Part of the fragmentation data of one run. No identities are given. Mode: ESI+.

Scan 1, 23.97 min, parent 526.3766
184.0122:111
185.0958:53
185.9955:38
465.3233:999
466.3424:47
506.4329:22
508.4615:801
509.4351:112

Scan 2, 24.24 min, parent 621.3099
221.2458:27
415.2241:22
433.1851:27
509.3161:21
529.4002:29
547.4415:21
556.3166:44
563.3231:37
565.3295:999
566.3666:175
585.4984:21
603.4904:110
604.3588:42
612.9698:67

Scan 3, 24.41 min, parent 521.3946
131.1250:56
177.1266:58
223.0198:81
247.2003:60
250.9565:80
276.2479:84
283.2805:236
309.2063:97
321.1282:78
327.2149:90
335.2219:121
361.4266:100
376.9832:84
390.4216:60
399.3091:55
417.4674:119
436.4838:98
461.3912:300
463.3026:243
486.4488:171
503.6667:999
504.5765:454

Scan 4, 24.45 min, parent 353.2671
95.0754:196
97.1098:96
109.1258:202
111.0570:141
123.0636:279
125.0569:109
137.1048:98
151.1033:523
165.1199:220
179.2102:133
191.2150:150
193.1490:217
207.2103:95
223.2061:65
233.1995:182
293.3574:84
295.3367:71
297.2125:82
309.3539:147
317.3884:401
335.3229:999
336.3640:214

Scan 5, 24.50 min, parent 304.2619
89.9987:204
107.0619:999
109.0097:96
151.1374:69
151.9646:84
154.1781:90
176.1620:83
179.1104:163
185.1629:150
202.2448:119
203.2107:129
205.1703:98
241.1329:94
242.2568:130
244.2155:116
248.2157:176
260.0885:171
272.2724:259
277.1602:130
285.2966:117
286.2488:903
287.2236:739

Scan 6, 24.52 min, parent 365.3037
97.0562:60
109.0890:36
123.1374:83
153.1274:49
187.1608:34
196.0118:30
205.1719:37
207.2551:121
211.2556:46
239.2010:39
243.2881:80
251.3142:31
253.2730:87
295.3392:50
305.3162:64
309.3556:107
319.3856:59
320.3361:30
330.2903:36
337.2363:41
347.3698:999
356.2845:36

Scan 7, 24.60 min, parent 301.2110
115.1396:53
133.1426:48
139.0698:310
159.1511:96
163.1198:120
173.1433:214
185.1131:59
202.1156:60
231.1099:35
241.0647:151
245.2005:228
255.2932:166
259.2460:69
265.2985:79
273.0298:54
283.3230:999
284.2973:269
290.3011:83

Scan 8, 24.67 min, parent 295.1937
109.1396:45
113.0854:67
123.0287:62
125.1364:44
127.0556:69
137.1053:112
149.1915:82
151.1661:164
155.1474:52
167.1219:80
179.1616:109
183.0864:46
193.2099:119
207.2265:88
221.2134:82
225.2626:47
235.2441:206
237.2028:49
249.3026:55
253.2687:52
259.3083:116
277.2505:999

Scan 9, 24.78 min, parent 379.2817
141.0712:41
149.0705:41
164.8780:41
207.2202:41
217.0875:56
239.1273:52
247.1630:46
250.1805:52
261.2711:49
264.8719:78
281.3434:50
295.3108:41
305.2555:42
313.3122:41
319.2444:365
320.3501:64
321.3419:67
323.2352:240
334.3024:556
343.3474:194
361.3402:999
362.2787:186

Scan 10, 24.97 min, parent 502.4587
140.0758:67
251.1894:64
311.2280:42
317.3234:36
359.2632:48
363.4271:443
377.2878:55
389.3816:85
390.3241:999
391.2116:35
397.4077:50
417.2648:36
426.3657:83
427.3095:36
439.2341:52
442.3531:73
444.4065:37
457.3145:57
480.4391:39
484.5007:376
485.4571:542
493.7846:70

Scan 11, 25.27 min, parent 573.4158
185.1337:100
203.2550:120
225.1224:162
285.2990:95
311.1697:160
316.9958:581
384.4138:104
398.2867:174
426.4189:318
472.4287:93
473.7641:159
483.4037:127
492.5717:106
510.5020:112
513.4478:370
514.5070:401
515.4174:447
517.3962:93
528.7141:135
555.5369:999
556.5211:343
557.7621:100

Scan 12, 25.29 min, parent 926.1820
340.0843:65
351.3489:46
502.3868:57
534.1708:45
552.2656:999
570.2090:570
627.8318:45
648.6005:40
655.6024:70
673.8539:87
716.4219:55
720.5302:61
723.7487:63
735.6315:47
753.6892:75
806.9096:75
822.6601:70
841.1807:266
848.6008:44
862.6104:109
867.8491:198
908.7505:85

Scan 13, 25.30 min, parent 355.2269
95.0851:36
109.1010:32
123.1169:26
211.2047:32
266.9987:48
285.0095:162
295.1941:999
296.1978:79
312.3255:21
313.2044:503
314.2093:35
326.3423:151
327.3463:89
331.2187:22
337.3304:21
355.2277:411

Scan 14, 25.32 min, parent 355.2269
95.0920:28
110.0457:52
123.1199:42
125.1258:21
176.1383:21
183.1691:38
194.0187:31
243.2618:25
245.1259:31
271.0490:36
281.0315:54
283.3351:26
295.2523:999
296.2008:145
299.0863:211
311.1729:22
313.1888:255
326.2976:56
337.3236:250
338.3408:28

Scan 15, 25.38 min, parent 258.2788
83.1065:255
97.1146:180
104.1161:187
130.0558:170
160.1589:167
171.0845:101
173.1166:122
180.1092:117
183.1651:125
198.1853:206
198.9293:78
200.1084:92
212.0864:361
213.1830:296
223.1776:188
230.1899:306
241.1819:999

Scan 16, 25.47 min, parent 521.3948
137.1022:36
205.1945:52
215.1737:45
219.2588:64
228.1725:36
251.2560:68
264.2392:80
310.3694:157
340.3535:37
417.1991:76
461.4075:189
462.3631:45
463.7061:41
468.3024:56
473.5117:71
475.4328:61
485.5427:96
502.8992:132
503.5652:636
504.4747:999
505.5437:48
513.5037:41

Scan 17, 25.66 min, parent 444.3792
191.1151:97
207.0513:131
216.1314:100
224.1067:88
241.1749:106
242.2044:161
257.1468:272
270.3271:124
279.2574:86
285.3158:107
325.3769:999
344.2779:87
357.6842:92
381.2228:194
384.3499:264
385.4335:141
386.2865:153
399.2857:441
409.3610:118
426.4303:966
427.3053:437
428.2146:255

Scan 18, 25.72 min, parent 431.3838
95.0486:54
107.0392:34
109.0382:28
131.0309:54
147.0921:30
149.0817:59
163.1306:124
173.1159:358
175.1184:21
181.1649:29
191.1257:111
193.2149:26
198.2287:58
208.2026:40
209.1537:166
226.1871:105
227.1294:36
228.1837:232
243.0166:46
244.1445:999
272.1445:36
386.3395:41

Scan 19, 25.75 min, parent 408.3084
94.0263:58
123.1167:47
134.9267:38
150.0895:79
164.1044:67
178.1205:79
187.9559:39
206.1521:63
221.1752:60
248.1620:470
249.1653:422
250.1786:548
266.1726:802
267.1761:999
268.1785:152
327.0200:39
331.0540:32
389.0794:39
390.2994:176
408.3066:319

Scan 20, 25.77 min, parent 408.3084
220.1508:164
221.1364:943
222.1541:170
248.1890:59
249.1467:297
250.1555:999
266.1761:694
267.1008:42
294.1141:47
334.3414:71
362.3393:693
363.2686:177
390.4001:77
391.4084:42

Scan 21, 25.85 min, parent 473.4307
200.9397:95
242.8922:103
244.1620:250
259.1365:101
295.2101:157
311.2760:119
339.1798:177
345.0208:132
369.3132:94
385.3265:170
412.7635:226
413.4213:172
415.2758:195
417.2367:757
419.1095:106
424.4231:95
427.3318:110
436.5357:133
437.3712:317
438.3838:141
455.4724:999
456.4721:575

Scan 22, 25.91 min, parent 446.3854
166.9402:81
189.0800:80
221.2528:80
267.1414:50
285.2835:64
320.3015:87
343.1854:56
351.2237:119
359.0649:161
371.3582:60
382.3970:92
383.3690:53
386.4484:127
390.2024:55
391.2612:77
401.3836:116
405.3295:72
428.3520:597
429.3415:565
430.1898:999
431.1243:51
437.4630:65

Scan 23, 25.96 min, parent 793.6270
297.2819:70
408.3629:459
492.3667:81
496.3187:176
509.5991:148
526.6171:161
529.3758:128
555.6213:148
606.6518:161
608.6732:999
610.3987:104
651.6347:231
652.7102:262
693.4138:93
699.3941:105
709.4642:180
735.6155:195
763.9269:146
765.7933:138
774.8964:163
775.8271:131
776.8051:188

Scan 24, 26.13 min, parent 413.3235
219.1642:98
245.1262:539
255.2300:74
269.2093:267
287.1747:80
291.3355:198
301.1297:310
309.3129:86
313.3701:101
322.1372:98
335.2472:92
339.1741:93
350.3285:73
353.1770:368
355.3098:175
357.2871:230
368.4140:346
369.4260:91
394.4629:145
395.2918:999
396.3918:305
397.4182:95

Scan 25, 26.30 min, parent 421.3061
123.1299:50
137.1049:67
154.9101:37
167.0831:33
193.1306:52
195.1839:46
237.0751:36
257.2454:39
265.1249:50
295.1418:47
347.3564:159
357.3318:43
358.4301:174
361.3080:110
363.3239:86
365.3813:67
375.4262:43
376.2930:999
385.3239:108
403.3750:749
404.2757:88
405.0955:38

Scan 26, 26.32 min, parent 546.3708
188.1913:57
205.2254:51
229.1877:59
293.3155:60
350.2139:55
375.6672:69
386.0550:65
398.1152:49
412.3299:73
429.5181:57
461.2943:93
466.8047:66
485.3988:63
486.3086:99
487.3996:777
501.7196:96
506.4508:66
511.4715:183
527.8199:62
528.6069:573
529.5160:999
538.3788:76

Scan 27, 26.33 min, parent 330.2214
98.9836:535
100.8810:215
126.1134:260
128.9532:259
137.8719:219
145.8248:195
259.1459:218
270.2422:999
312.3544:207

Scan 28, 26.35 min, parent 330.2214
100.1148:37
129.8749:68
134.0457:40
137.0483:56
139.0199:34
148.1305:190
246.2779:43
249.0653:75
251.1314:39
252.2404:61
253.1154:112
253.9887:36
258.2445:67
259.3035:92
267.3066:60
270.3250:999
272.1190:143
285.2314:46
295.2030:250
296.3391:70
307.1807:36
313.3866:289

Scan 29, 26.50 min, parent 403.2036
109.1464:22
137.0529:28
249.2295:23
263.2700:53
281.2602:23
283.3206:186
291.2052:38
305.2928:28
315.2920:21
327.2523:37
329.1870:239
343.2567:31
345.2053:31
347.1813:999
348.2467:61
359.3444:48
361.4332:83
362.3207:25
384.4042:82
385.4115:389
386.3316:39

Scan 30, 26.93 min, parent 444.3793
188.1637:152
223.1665:124
281.2428:83
291.3393:96
296.6734:107
317.2740:84
318.2939:135
325.3164:78
339.2767:78
367.2053:125
375.8468:115
380.7491:127
381.3706:216
384.3427:330
385.1544:119
388.3804:192
399.0944:76
402.2563:82
426.3544:777
427.4304:999
429.1481:643
435.8165:160

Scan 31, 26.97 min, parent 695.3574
184.0439:133
233.2093:104
319.2574:134
476.3614:133
485.4800:145
491.2527:189
535.3580:100
567.2356:165
570.5268:533
575.1577:208
589.3567:114
593.5699:190
594.5234:999
595.5842:215
596.5229:96
597.6863:222
608.5471:105
621.4845:109
639.5133:202
651.4706:313
659.8994:174
679.0547:127

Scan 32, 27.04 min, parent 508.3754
104.1200:127
148.9486:82
180.8872:226
184.0368:94
225.9032:100
240.1741:223
243.1444:67
272.0089:96
298.3021:67
307.2037:999
384.8991:116
396.4524:132
427.4617:71
445.3661:912
448.3289:221
449.4719:121
450.5211:66
463.4050:518
473.4883:96
478.3619:73
490.3278:456
491.4842:336

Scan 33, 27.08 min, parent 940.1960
339.8494:615
547.7158:222
566.3412:999
584.3451:580
666.5759:180
697.7850:246
760.8154:305
776.5512:165
808.8047:432
837.7166:222
852.7247:252
853.6396:178
854.8444:173
855.7344:495
863.7962:273
866.7559:180
877.7602:285
896.4604:443
897.2118:359
903.6315:156
921.7073:275
922.9926:378

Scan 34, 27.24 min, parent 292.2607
110.1026:106
120.9072:95
128.9534:301
131.0038:102
162.0259:93
292.2628:999

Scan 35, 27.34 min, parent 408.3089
123.0358:123
135.0696:112
135.9102:999
149.0871:210
163.0697:215
177.0652:184
189.1530:87
191.2049:171
203.1377:168
217.1835:195
220.1320:168
221.1529:418
222.1342:118
249.1404:239
250.2197:425
266.2111:244
273.2315:593
294.0854:131
305.2842:340
362.2858:387
363.2833:149
391.3090:392

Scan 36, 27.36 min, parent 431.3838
163.2040:129
164.0773:115
173.0709:157
174.0822:204
181.1930:121
182.1643:105
193.2112:102
194.2139:94
198.1476:119
199.1387:118
209.1137:128
210.1544:135
226.1822:99
227.1308:217
228.1702:622
229.1837:529
244.1205:823
245.1715:999
273.3131:88
312.3311:112
414.4224:95
415.3513:115

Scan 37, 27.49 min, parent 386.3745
98.0232:57
115.9962:57
175.1047:69
177.0107:54
190.0900:55
251.1194:58
273.3371:82
277.3314:58
282.2664:85
298.3163:114
322.9815:80
326.3832:109
327.2438:90
328.3502:110
341.3259:431
345.3332:130
350.3890:62
351.1894:100
352.2403:63
368.3911:950
369.3339:999
377.8752:130

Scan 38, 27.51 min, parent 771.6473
175.0569:110
184.0264:135
185.0365:145
210.1483:151
452.2755:167
480.5749:117
501.3573:127
586.7266:141
588.4849:142
601.7479:112
651.4745:214
653.0063:218
670.4836:304
673.6390:789
695.7111:443
712.0207:699
712.7382:999
713.7033:217
734.8544:148
740.7408:290
753.3922:324
754.3383:143

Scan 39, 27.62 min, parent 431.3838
98.9838:435
109.1025:36
126.0433:30
208.9527:104
210.1910:31
210.9504:60
248.2242:26
311.2942:407
312.2978:999
343.0134:68
361.0272:83
371.2255:35
424.9367:26

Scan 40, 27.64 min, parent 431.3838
149.1455:137
173.0282:333
181.2180:130
191.0732:109
198.1443:165
209.1011:112
211.1020:89
214.2357:87
226.2296:136
227.1544:213
228.1244:759
244.0757:999
293.1272:139
311.2646:505
312.2794:729
320.9364:280
343.0697:106
371.2420:96
373.2752:171
395.3378:87
413.4230:868
414.3896:92

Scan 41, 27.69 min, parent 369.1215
95.0851:32
109.1009:30
123.1167:24
147.0654:172
149.0447:999
167.0554:183
225.0433:46
281.0508:447
299.0615:409
309.2097:120
327.0784:35
327.2205:44
340.3570:200
341.3605:77

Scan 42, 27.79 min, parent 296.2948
81.1124:72
97.1241:99
127.0999:72
128.0635:341
139.1129:64
149.1253:150
151.0284:71
170.2184:273
181.1814:288
198.2455:266
219.2141:58
226.2542:999
237.1406:147
240.2891:378
250.3022:123
251.1868:50
252.0891:56
254.1774:47
261.3279:96
265.2600:593
268.0668:92
278.3009:313

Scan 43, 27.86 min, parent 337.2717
81.0611:53
111.0543:34
135.1705:29
151.0838:31
165.0910:36
183.2279:25
197.1296:32
199.0425:22
203.1518:29
211.1967:83
225.2226:26
239.1891:21
249.2226:40
265.2563:45
267.2736:79
291.2702:28
293.2328:23
301.3411:186
306.1162:37
307.3169:999
319.3741:679
323.2009:24

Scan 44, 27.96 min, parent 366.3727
111.1499:49
113.0211:43
122.9796:41
156.1165:53
198.1426:315
212.1247:380
226.1528:450
240.1889:407
254.2305:999
268.2124:804
279.3235:59
282.2950:856
296.3048:720
306.3173:87
307.2703:55
309.2395:89
321.3217:36
324.3896:263
325.2351:38
340.1681:56
348.3017:566
349.3619:57

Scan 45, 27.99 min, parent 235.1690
97.1150:119
101.0847:101
118.0714:978
123.0185:111
125.1316:72
131.0949:73
135.0052:42
139.0181:60
165.0280:168
175.2156:120
179.2177:178
203.1954:73
207.1347:86
217.1545:999

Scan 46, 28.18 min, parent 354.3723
95.1173:40
102.9354:111
149.1102:57
164.0799:24
171.1361:29
174.9583:70
178.0811:22
179.1175:37
193.1972:27
211.2711:44
265.2784:21
267.0601:24
281.2908:24
291.1310:45
294.3273:117
295.2068:31
295.8405:23
308.2538:47
309.3657:79
319.3413:867
336.3371:999
337.3789:718

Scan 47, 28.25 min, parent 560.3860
168.0950:140
307.2973:106
334.3091:150
349.3846:148
365.2736:104
373.4272:140
386.4003:103
397.0578:136
417.2987:186
441.3798:97
455.5584:104
473.3850:468
484.4352:121
489.5399:114
500.4252:325
514.6931:179
515.5149:295
516.6748:184
529.4102:135
542.2911:999
543.5253:811
549.4222:261

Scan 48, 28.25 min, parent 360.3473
115.0760:133
126.8612:63
133.9949:111
146.0668:65
165.1800:66
177.2220:76
191.1058:130
192.1102:125
251.0462:112
263.0468:537
305.0930:999
307.1094:146
319.1091:106
337.6596:65
342.2775:243

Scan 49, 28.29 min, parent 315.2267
117.0705:592
135.1078:166
145.1148:132
147.1697:110
149.1464:168
161.0892:245
181.0033:639
187.1487:139
189.1138:271
203.0051:140
217.1288:112
231.1148:940
241.2566:306
245.2570:173
252.2851:240
259.2423:999
269.1501:363
271.2533:529
273.2922:257
281.3109:155
297.2282:293
301.8348:118

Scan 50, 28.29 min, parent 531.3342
96.8887:440
112.0164:446
224.0906:519
297.9739:463
377.3011:807
446.3574:999
524.2755:558

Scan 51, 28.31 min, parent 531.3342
269.1906:51
277.2581:69
297.2895:52
325.2458:77
337.3608:85
351.4177:61
383.3596:75
389.6954:57
390.3071:90
429.5140:79
445.4827:95
446.6526:321
449.2924:123
455.5136:116
457.4637:162
471.4362:225
472.3697:126
473.3557:106
475.3508:417
503.3450:81
513.5114:999
515.4838:56

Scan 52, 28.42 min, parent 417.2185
251.0479:22
263.0464:131
305.0935:405
307.1091:82
319.1089:149
361.1559:999
363.1710:90
375.1723:32
417.2183:512

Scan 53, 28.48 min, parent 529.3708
137.0473:22
214.2387:36
242.0632:21
272.3277:21
343.3280:35
381.3846:25
403.2441:25
437.2850:21
444.3252:33
454.4359:22
469.3960:67
484.4019:54
485.1896:29
486.2513:37
487.3586:27
494.3780:28
511.5365:232
512.5866:34
520.5942:999
521.4015:214

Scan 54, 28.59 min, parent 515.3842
113.0287:108
137.1097:237
194.9868:176
217.1691:105
221.2531:107
239.1853:115
309.2626:175
311.1624:152
403.3159:122
433.4584:154
437.3753:134
455.5102:470
457.4423:221
459.5126:204
472.3589:145
473.3270:116
480.4854:214
490.2000:149
496.5468:159
497.5072:999
498.4799:507
506.5554:175

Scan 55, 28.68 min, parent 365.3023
95.0324:67
111.0412:102
113.0830:55
123.0856:61
151.0420:54
183.1378:71
193.2065:35
205.2571:55
207.1252:39
229.0825:37
240.2452:38
245.1386:67
267.2993:31
277.2953:311
289.2784:38
297.1877:452
307.2592:291
309.2925:70
313.2512:131
319.3394:67
329.3896:49
347.3637:999

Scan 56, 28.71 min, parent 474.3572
109.1011:41
139.0751:43
149.1329:32
151.1478:48
152.1517:23
167.1432:24
195.1379:999
196.1413:742
332.1941:31
362.1604:20
363.1629:47
418.2209:35
419.2248:146

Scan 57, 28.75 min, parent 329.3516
98.9838:999
101.9194:82
115.1351:97
155.8522:92
156.1746:593
157.1780:147
157.9003:101
159.1924:84
174.9914:195
179.1615:83
185.8050:81
203.1417:88
209.0948:134
212.2370:302
213.2405:290
226.8847:144
268.2639:151
273.1121:122
283.3191:123
301.3287:733
311.3133:462

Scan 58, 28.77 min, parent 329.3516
121.0829:36
123.0897:41
175.0434:177
177.0361:79
181.0250:34
185.0135:34
203.1196:36
207.2619:76
209.0468:49
212.2255:38
216.1914:40
247.0551:74
251.1093:422
253.0443:720
255.3129:34
268.0597:111
273.2903:192
297.3221:60
301.3571:999
302.2301:45
311.3177:920
312.3193:168

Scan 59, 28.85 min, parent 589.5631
270.1195:27
306.2648:999
337.3338:24
365.4455:40
452.8286:22
489.7042:38
502.5554:105
529.4703:85
531.3002:47
544.8710:23
571.5439:154
572.3624:21
573.5816:72

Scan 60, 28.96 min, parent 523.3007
116.9561:190
167.1626:25
193.0631:121
221.1368:173
297.1069:32
309.1699:67
311.2997:20
323.1616:25
325.2173:458
401.2187:999
445.4452:32
505.3801:97

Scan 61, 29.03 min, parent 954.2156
340.1412:58
569.3653:64
580.2868:999
586.5463:67
598.4166:441
603.9849:65
642.5924:59
700.6776:67
726.7334:72
792.5356:59
795.4138:54
833.6943:67
834.7780:57
836.5963:67
838.7019:56
841.8213:55
849.6911:59
858.3478:58
870.3893:86
890.6749:60
895.6183:125
915.3275:101

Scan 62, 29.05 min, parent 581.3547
213.0938:311
227.2320:632
235.1877:256
269.2408:234
287.2347:251
360.4422:419
393.2904:252
415.3817:359
433.3463:246
445.3364:296
485.4388:237
487.1660:311
496.2001:509
497.1801:234
507.3351:317
521.4736:754
523.4301:751
536.5490:285
545.4850:512
562.7668:755
563.4360:999
565.3594:567

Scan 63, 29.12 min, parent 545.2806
150.0128:107
235.0569:92
247.9695:90
405.4292:120
415.3323:89
431.4337:114
445.4634:97
460.4659:200
485.4163:999
487.4627:380
488.1848:162
489.3987:112
500.5075:141
503.3329:236
509.5103:235
510.5152:269
513.5474:131
514.4686:121
516.2846:143
517.7208:97
526.9799:433
527.6721:554

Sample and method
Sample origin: Homo sapiens
Mass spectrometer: LTQ Orbitrap Velos
Sample: method: lipidomics LC-MS/MS, positive mode, HSS T3, LTQ Orbitrap Velos; material: primary lung fibroblasts; treatment: mock infection (no virus); time: 24 h
Data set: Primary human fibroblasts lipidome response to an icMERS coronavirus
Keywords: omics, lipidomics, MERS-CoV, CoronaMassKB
